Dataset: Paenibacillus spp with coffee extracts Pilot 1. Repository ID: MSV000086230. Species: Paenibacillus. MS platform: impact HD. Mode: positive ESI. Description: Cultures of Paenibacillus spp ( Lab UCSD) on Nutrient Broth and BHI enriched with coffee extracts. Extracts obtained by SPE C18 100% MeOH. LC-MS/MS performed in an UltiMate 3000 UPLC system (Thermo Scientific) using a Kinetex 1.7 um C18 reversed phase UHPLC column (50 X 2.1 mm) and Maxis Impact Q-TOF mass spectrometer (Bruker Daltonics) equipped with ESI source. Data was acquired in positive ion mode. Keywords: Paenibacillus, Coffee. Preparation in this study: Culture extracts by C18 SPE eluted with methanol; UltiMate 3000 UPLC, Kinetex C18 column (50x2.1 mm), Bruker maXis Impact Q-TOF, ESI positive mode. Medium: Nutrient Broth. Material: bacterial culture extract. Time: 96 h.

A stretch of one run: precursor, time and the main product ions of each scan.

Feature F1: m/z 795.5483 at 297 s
795.5477:100

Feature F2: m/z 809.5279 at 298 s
809.5275:100 807.9467:1 807.5146:1 807.4447:1 739.5146:1 738.5100:3 737.5055:7

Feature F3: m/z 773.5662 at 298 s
771.4471:20 770.9345:4 233.1538:19 176.1103:7 175.1064:62 173.0892:5 157.0951:8 133.0535:4 118.0593:8 117.0567:100 115.0404:16 99.0435:11 97.0270:3 59.0053:6

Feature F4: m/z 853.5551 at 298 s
853.5540:100 851.5770:1 851.4904:1 797.5513:1 796.5532:2 795.5490:6

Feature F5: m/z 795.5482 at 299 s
795.5483:100 793.4960:1

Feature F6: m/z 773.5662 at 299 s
771.9460:11 771.4474:52 770.4663:5 691.4654:5 291.2018:5 233.1537:22 176.1094:9 175.1066:68 157.0950:13 118.0617:8 117.0574:100 115.0415:15 99.0437:9 59.0044:6

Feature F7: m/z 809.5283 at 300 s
809.5275:100 807.9545:2 807.5111:14 807.4489:2 739.5126:1 738.5088:2 737.5046:7 736.4885:1 735.4831:1 622.0258:1 103.0042:1

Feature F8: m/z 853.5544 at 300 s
853.5551:100 851.5380:4 815.9696:1 798.5501:1 797.5569:1 796.5507:5 795.5488:11 771.4649:1 117.0220:1

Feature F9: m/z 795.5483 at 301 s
795.5480:100 793.4971:2

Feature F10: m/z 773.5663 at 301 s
771.9422:23 771.4474:100 770.8026:5 770.4266:11 770.1379:7 691.4667:7 233.1553:30 175.1063:62 173.0917:7 157.0941:17 117.0572:92 115.0405:15 99.0429:10 97.0269:5

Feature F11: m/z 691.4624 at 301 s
691.4617:100 689.8733:2 689.3613:1 688.9263:1 688.4271:2 687.9281:2 659.4101:1 658.4111:2 651.9127:1 651.4193:1 649.4129:1 607.3874:1 166.0636:1 133.0542:1

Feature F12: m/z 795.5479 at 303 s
795.5474:100 793.5194:5

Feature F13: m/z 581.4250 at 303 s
579.1649:13 578.8622:32 578.3922:70 577.8493:20 549.3412:17 548.8422:31 548.3360:29 541.3524:29 371.1552:22 195.0638:13 157.0933:100 117.0561:14 115.0406:52 99.0432:42

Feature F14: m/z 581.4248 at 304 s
578.8617:16 578.3619:32 577.8604:24 544.3242:10 541.8467:14 541.3397:14 371.1516:9 158.0960:11 157.0938:100 133.0546:12 117.0572:13 115.0408:49 99.0434:44 97.0280:13

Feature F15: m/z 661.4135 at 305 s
661.4139:100 659.4226:10 659.3630:1 658.9203:25 658.4187:33 657.9119:2 631.3347:1 629.3880:1 619.3697:2 604.4144:5 603.4083:18 389.2057:1 89.0219:2

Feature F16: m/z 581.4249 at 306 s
578.8593:11 578.3638:24 577.8563:25 548.3578:10 544.8195:12 544.3178:8 541.8418:14 541.3431:16 215.1429:8 195.0642:14 157.0935:100 117.0570:19 115.0416:49 99.0436:34

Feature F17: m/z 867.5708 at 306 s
867.5691:100 865.5580:1 797.5462:1 796.5515:2 795.5500:5 131.0385:1

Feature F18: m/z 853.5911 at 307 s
853.5901:100

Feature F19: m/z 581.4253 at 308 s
578.3563:38 577.8613:21 548.8521:20 548.3478:23 544.3157:28 541.8420:31 541.3417:44 540.3338:34 157.0936:100 133.0538:27 115.0416:30 99.0430:27 97.0278:18 89.0215:24

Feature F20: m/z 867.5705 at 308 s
867.5699:100 865.9812:1 865.5488:2 863.5309:1 797.5468:1 796.5494:1 795.5474:5 131.0393:1

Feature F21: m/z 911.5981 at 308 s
911.5961:100 909.6169:1 855.5888:1 854.5924:1 853.5906:3 117.0207:1

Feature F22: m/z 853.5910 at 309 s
853.5909:100 851.5389:1

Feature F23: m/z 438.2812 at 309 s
438.2802:100 435.7750:1 435.2698:1 203.0896:1

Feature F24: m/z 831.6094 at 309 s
829.4946:18 804.1531:6 775.1360:7 234.1579:4 233.1547:26 176.1089:7 175.1068:63 157.0940:7 133.0539:9 118.0604:6 117.0569:100 115.0412:9 101.0594:4 99.0432:10

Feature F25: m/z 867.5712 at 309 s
867.5699:100 865.9940:1 865.5535:8 864.5541:1 864.0566:1 796.5484:2 795.5450:4 789.8055:1 775.1243:1 745.7946:1 195.0654:1 133.0544:1 131.0393:1

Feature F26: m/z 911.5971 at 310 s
911.5971:100 910.0132:1 909.5837:4 908.5927:1 855.6047:1 854.5961:5 853.5911:11 833.5085:1 829.4837:1 133.0558:1 131.0381:1 117.0184:1

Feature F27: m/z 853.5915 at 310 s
853.5908:100 851.5390:2

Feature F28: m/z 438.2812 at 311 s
438.2802:100 436.2694:1 435.7727:1 435.2708:1 203.0872:1

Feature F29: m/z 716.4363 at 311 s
716.4343:100 687.7498:4 687.4189:8 687.0814:14 686.7484:13 672.4093:4 672.0716:4 221.1162:3 188.0782:4 177.0862:5 166.0628:5 144.0475:5 133.0540:7 89.0213:4

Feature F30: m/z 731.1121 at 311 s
731.1105:100 702.4270:5 702.0930:13 701.7590:20 701.4244:17 687.0842:5 686.7471:5 672.7408:4 672.4048:7 177.0865:5 166.0633:5 144.0475:7 133.0544:12 89.0206:6
